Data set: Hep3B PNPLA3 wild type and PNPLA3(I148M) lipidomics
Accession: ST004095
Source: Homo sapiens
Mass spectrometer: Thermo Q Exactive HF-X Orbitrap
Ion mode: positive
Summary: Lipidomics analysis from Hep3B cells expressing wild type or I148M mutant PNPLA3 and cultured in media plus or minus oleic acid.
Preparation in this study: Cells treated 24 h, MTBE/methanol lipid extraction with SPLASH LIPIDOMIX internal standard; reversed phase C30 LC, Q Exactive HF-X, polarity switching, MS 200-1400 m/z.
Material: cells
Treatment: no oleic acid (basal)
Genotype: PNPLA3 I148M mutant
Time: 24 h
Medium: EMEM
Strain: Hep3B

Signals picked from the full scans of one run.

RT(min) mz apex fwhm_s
16.52 656.5952 3.5e6 7
16.52 605.5502 3.3e6 6
16.52 339.2892 3.1e6 8
16.52 830.7075 2.0e6 6
16.52 820.6624 1.9e6 8
16.52 1237.1249 9.4e5 4
16.52 678.6506 9.1e5 7
16.52 1000.9019 7.0e5 165
16.52 791.6887 6.7e5 10
16.53 661.5166 3.2e6 6
16.53 965.8638 7.8e5 8
16.58 826.6312 9.4e5 8
16.61 758.6062 1.2e6 10
16.62 707.4909 6.4e5 119
16.62 602.5849 5.2e5 5
16.64 580.6027 2.4e6 5
16.65 850.6303 1.4e6 6
16.65 246.1012 1.2e6 381
16.65 684.6508 7.1e5 6
16.67 686.5850 3.6e6 6
16.67 1318.2330 3.5e6 5
16.67 612.6077 1.6e6 6
16.67 264.2685 7.4e5 5
16.67 654.6408 5.6e5 7
16.68 974.7501 3.2e6 5
16.68 1296.2503 1.1e6 5
16.68 676.6712 6.9e5 6
16.68 706.6818 6.1e5 6
16.68 996.7319 5.0e5 7
16.70 654.6112 7.5e5 6
16.71 826.6683 5.5e5 41
16.73 808.6213 2.5e6 6
16.73 838.6310 1.4e6 6
16.74 1011.9170 2.3e6 7
16.74 989.8618 1.9e6 6
16.74 810.6821 1.5e6 5
16.74 1026.9494 6.4e5 7
16.74 1025.9339 6.0e5 5
16.74 986.9120 5.3e5 5
16.74 856.6783 5.2e5 22
16.76 828.6947 3.7e6 6
16.76 947.9112 3.4e6 7
16.77 804.6923 9.9e5 18
16.82 628.5994 1.8e6 5
16.82 823.6665 1.7e6 16
16.82 838.7121 1.6e6 5
16.82 650.6571 1.3e6 5
16.85 666.6521 4.3e6 6
16.85 660.5690 1.6e6 5
16.85 1266.2016 1.2e6 5
16.85 586.5922 8.7e5 5
16.85 634.6131 5.8e5 6
16.86 697.6619 6.2e5 6
16.88 674.6455 1.1e6 5
16.88 696.6264 8.1e5 6
16.88 656.6344 6.6e5 5
16.88 714.6891 6.0e5 6
16.92 1054.2969 3.2e6 5
16.92 1102.8043 5.0e5 13
16.92 1076.7889 4.9e5 12
16.94 730.6604 1.2e6 192
16.95 828.6475 1.6e6 9
16.95 636.6290 1.2e6 5
16.98 800.6507 6.6e5 26
16.98 892.6802 6.0e5 20
17.00 773.6219 5.8e5 6
17.00 751.5635 5.7e5 7
17.03 876.6465 3.6e6 6
17.05 614.6225 5.0e5 6
17.08 1318.2330 4.0e6 4
17.08 612.6080 2.0e6 4
17.08 684.6117 1.4e6 138
17.08 654.6379 1.2e6 5
17.08 1296.2507 1.1e6 4
17.08 688.5203 8.1e5 166
17.08 706.6818 7.6e5 5
17.08 780.6263 6.3e5 5
17.08 262.2528 6.2e5 5
17.09 686.5851 3.3e6 4
17.09 876.6849 9.9e5 22
17.09 383.3307 5.6e5 6
17.11 744.6975 5.5e5 17
17.12 814.6861 1.9e6 15
17.14 723.6015 4.6e6 284
17.17 877.6890 6.0e5 21
17.21 662.6445 1.6e6 5
17.21 624.6285 1.2e6 6
17.21 644.6342 1.1e6 5
17.21 727.5635 9.4e5 14
17.24 845.6824 2.6e6 33
17.25 776.6527 2.0e6 19
17.27 874.6247 7.7e5 6
17.27 650.6417 7.3e5 6
17.27 797.6896 5.1e5 16
17.29 844.6789 5.3e6 26
17.29 870.6943 3.9e6 21
17.29 846.6757 1.9e6 23
17.29 802.6723 1.4e6 14
17.29 698.6081 7.8e5 8
17.30 878.6602 1.5e6 6
17.30 920.7083 8.1e5 20
17.30 918.6924 5.3e5 12
17.32 1011.9172 4.8e6 7
17.32 984.9052 4.8e6 4
17.32 989.8614 3.2e6 7
17.32 1026.9465 1.1e6 6
17.32 1025.9325 1.1e6 7
17.33 947.9112 5.5e6 6
17.33 802.6314 3.6e6 11
17.33 703.5675 1.2e6 9
17.35 369.3514 1.8e6 7
17.35 668.6553 9.1e5 5
17.35 725.6105 8.4e5 62
17.35 701.5481 8.0e5 7
17.35 905.6703 5.2e5 17
17.36 1164.8333 8.5e5 7
17.36 696.5928 6.4e5 6
17.38 803.6728 7.0e5 18
17.38 921.7137 5.6e5 16
17.41 852.6845 3.2e6 22
17.41 828.6466 1.6e6 6
17.41 674.5842 1.4e6 7
17.41 822.5566 5.4e5 14
17.41 808.9290 5.3e5 12
17.41 1294.2318 5.1e5 4
17.42 680.6666 2.8e6 7
17.42 818.6626 1.6e6 22
17.42 624.6283 7.0e5 5
17.43 1130.3145 2.2e6 5
17.43 1128.3155 1.9e6 5
17.43 878.6999 6.7e5 35
17.47 1283.1577 6.9e6 6
17.47 1310.1682 2.3e6 6
17.47 1288.1128 2.1e6 5
17.47 673.5739 9.3e5 5
17.47 694.6340 8.6e5 7
17.47 1324.1838 5.5e5 6
17.48 1246.1623 2.5e6 6
17.48 600.6078 1.2e6 6
17.50 269.2263 8.3e5 8
17.50 640.6020 6.2e5 4
17.51 826.7132 7.8e5 6
17.51 383.3307 6.3e5 4
17.53 819.6666 6.5e5 28
17.54 995.9106 6.5e5 7
17.56 634.6497 3.5e6 4
17.56 656.6318 8.3e5 5
17.56 678.6875 5.0e5 4
17.58 647.5587 1.5e6 6
17.58 642.6031 9.7e5 5
17.60 662.6446 1.4e6 5
17.60 644.6344 1.0e6 5
17.60 673.5742 7.3e5 5
17.62 854.6590 1.3e6 6
17.62 894.6939 1.2e6 21
17.63 816.6519 5.0e5 10
17.64 822.6735 2.4e6 35
17.66 676.6603 3.0e6 6
17.66 698.6425 2.4e6 6
17.66 658.6494 2.0e6 7
17.66 720.6971 5.7e5 6
17.69 608.6340 5.2e6 5
17.69 630.6163 1.0e6 6
17.69 652.6741 5.0e5 5
17.74 638.6473 7.1e5 6
17.75 736.6446 6.1e5 10
17.75 1004.7890 4.9e5 12
17.77 1030.8045 1.1e6 12
17.79 1056.8206 7.8e5 9
17.85 1202.3346 1.1e6 5
17.85 696.5921 5.4e5 6
17.86 1322.2640 4.9e6 5
17.86 1300.2823 2.8e6 5
17.86 1204.3344 1.4e6 5
17.86 656.6280 1.4e6 5
17.86 678.6867 1.3e6 5
17.86 264.2683 1.2e6 5
17.86 383.3306 8.8e5 6
17.86 577.5186 7.0e5 13
17.86 1306.2751 6.9e5 4
17.86 709.7172 6.2e5 5
17.86 656.6545 4.9e5 5
17.88 688.6005 3.5e6 5
17.88 614.6235 3.2e6 5
17.88 708.6974 8.1e5 5
17.89 840.7290 2.4e6 5
17.89 822.7172 7.2e5 6
17.91 829.7167 2.8e6 22
17.91 760.6914 8.3e5 152
17.91 862.7090 5.8e5 5
17.92 762.6601 5.6e5 16
17.96 735.5696 1.2e6 7
17.96 812.6787 8.1e5 4
17.97 838.6914 1.1e6 9
17.99 271.1515 1.3e6 178
17.99 721.5795 7.5e5 7
18.06 830.6633 3.4e6 7
18.06 676.6604 1.1e6 5
18.06 658.6493 8.1e5 5
18.06 698.6424 7.5e5 6
